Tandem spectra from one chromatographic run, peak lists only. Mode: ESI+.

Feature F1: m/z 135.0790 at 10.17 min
83.0245 3%
84.0322 9%
93.0451 94%
94.0529 93%
95.0607 3%
108.0560 3%
108.0683 4%
135.0790 100%

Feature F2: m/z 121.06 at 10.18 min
80.0374 5%
80.0499 4%
81.0452 91%
94.0656 4%
106.0399 5%
121.0636 100%

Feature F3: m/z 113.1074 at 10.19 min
79.0546 4%
81.0578 4%
82.0656 3%
83.0609 43%
86.0605 3%
90.0013 3%
95.0607 5%
96.0812 100%
99.0060 3%
113.1075 72%

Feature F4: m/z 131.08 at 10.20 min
85.0766 33%
87.0045 12%
88.0047 100%
97.0099 93%
98.0478 9%
107.9508 9%
115.9643 41%
116.9721 9%
121.9663 7%
131.0814 9%

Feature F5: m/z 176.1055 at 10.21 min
82.0531 19%
93.0452 3%
94.0530 11%
95.0607 7%
108.0686 5%
134.0712 30%
135.0790 100%
153.0893 3%
161.0820 3%
176.1055 84%

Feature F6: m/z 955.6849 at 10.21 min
115.0756 5%
116.0708 3%
117.0548 100%
117.0911 23%
175.0966 10%
175.1331 11%
233.1379 6%
233.1744 8%
447.3462 2%
955.6826 5%

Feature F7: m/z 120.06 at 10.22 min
79.0296 65%
80.0375 5%
93.0452 100%

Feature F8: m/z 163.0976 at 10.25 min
81.0453 49%
82.0531 60%
95.0607 9%
98.0716 4%
122.0714 78%
123.0792 83%
136.0869 29%
140.0817 16%
146.0712 6%
163.0976 100%

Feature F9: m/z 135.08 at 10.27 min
82.0531 2%
83.0245 2%
84.0323 9%
93.0452 91%
94.0529 80%
95.0607 5%
108.0560 2%
108.0685 3%
135.0790 100%

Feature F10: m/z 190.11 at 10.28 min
80.0500 10%
108.0559 9%
122.0717 6%
149.0230 7%
149.0820 100%
150.0898 7%
163.0976 6%
167.0064 10%
173.0820 7%
190.1082 42%

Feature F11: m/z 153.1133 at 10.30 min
85.0765 7%
95.0608 15%
109.0762 3%
110.0715 11%
111.0796 16%
111.0918 24%
112.0872 100%
136.0868 30%
153.1132 53%

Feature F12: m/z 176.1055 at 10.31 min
82.0530 19%
93.0451 4%
94.0530 14%
95.0608 8%
108.0685 5%
134.0713 29%
135.0790 100%
153.0894 4%
161.0818 4%
176.1056 86%

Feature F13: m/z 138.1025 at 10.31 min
80.0500 5%
82.0656 4%
83.0609 4%
95.0608 9%
96.0560 5%
97.0401 5%
97.0764 24%
111.0920 4%
121.0762 24%
138.1025 100%

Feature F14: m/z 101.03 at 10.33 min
83.0245 4%
83.0495 2%
83.0609 4%
84.0447 4%
84.0687 27%
84.0813 100%
86.0843 12%

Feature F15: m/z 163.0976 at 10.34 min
81.0453 55%
82.0531 62%
95.0608 11%
98.0718 5%
122.0714 82%
123.0792 89%
136.0868 30%
140.0818 14%
146.0712 7%
163.0977 100%

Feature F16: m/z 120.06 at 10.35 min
79.0296 83%
80.0374 8%
93.0451 100%

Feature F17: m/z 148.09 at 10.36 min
80.0501 5%
94.0659 1%
106.0484 1%
107.0607 53%
108.0689 6%
121.0761 12%
123.9645 5%
124.9678 4%
125.0714 4%
148.0868 100%

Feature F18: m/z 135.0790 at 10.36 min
83.0245 2%
84.0324 12%
93.0452 100%
94.0530 96%
95.0609 3%
108.0685 3%
135.0791 100%

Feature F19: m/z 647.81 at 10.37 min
99.0808 11%
115.0755 22%
117.0911 91%
130.0863 56%
131.0703 100%
160.1325 22%
175.1323 50%
188.1280 14%
233.1744 52%
291.2154 13%

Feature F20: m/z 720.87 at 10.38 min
87.0447 8%
108.0861 8%
115.0759 32%
117.0911 100%
157.1216 10%
175.1326 50%
233.1745 49%
291.2174 8%
424.4569 6%
490.4952 6%

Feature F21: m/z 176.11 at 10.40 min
82.0531 13%
93.0451 3%
94.0530 11%
95.0608 5%
108.0684 4%
134.0712 30%
135.0790 100%
136.0742 3%
149.0821 2%
153.0894 3%

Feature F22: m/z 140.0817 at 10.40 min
82.0657 10%
97.0763 14%
98.0716 100%
99.0557 45%
99.0920 9%
111.0922 7%
116.9720 34%
122.0713 54%
123.0918 27%
140.0817 79%

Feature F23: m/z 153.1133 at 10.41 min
85.0765 8%
95.0607 15%
109.0762 3%
110.0715 9%
111.0797 13%
111.0918 20%
112.0871 100%
136.0868 30%
153.1132 50%

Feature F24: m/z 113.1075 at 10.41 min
79.0547 4%
81.0577 3%
82.0656 3%
83.0609 32%
85.0766 3%
90.0011 4%
95.0607 4%
96.0811 100%
99.0063 4%
113.1075 65%

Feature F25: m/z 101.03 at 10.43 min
83.0246 5%
83.0498 4%
83.0608 4%
84.0449 5%
84.0687 32%
84.0813 100%
86.0843 14%

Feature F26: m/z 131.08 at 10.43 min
85.0766 27%
87.0044 8%
88.0047 100%
97.0100 76%
98.0479 7%
106.0151 9%
107.9508 7%
115.9643 30%
116.9719 7%
131.0819 6%

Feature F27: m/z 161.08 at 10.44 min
79.0296 11%
93.0452 25%
95.0607 6%
96.0447 6%
119.0604 8%
120.0558 76%
121.0636 30%
134.0713 17%
138.0662 6%
161.0820 100%

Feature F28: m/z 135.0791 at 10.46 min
83.0245 3%
84.0323 10%
93.0452 95%
94.0530 91%
95.0607 4%
108.0686 2%
135.0790 100%

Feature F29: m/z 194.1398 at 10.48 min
85.0766 17%
110.0714 18%
111.0919 39%
112.0871 48%
136.0868 60%
151.0973 20%
152.1175 23%
153.1131 45%
177.1131 71%
194.1400 100%

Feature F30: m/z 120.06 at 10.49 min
79.0296 74%
80.0374 8%
93.0451 100%

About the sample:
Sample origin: Homo sapiens
Instrument: Q Exactive
This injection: material: feces; method: Q Exactive
Dataset: AMG SeedGrant
Repository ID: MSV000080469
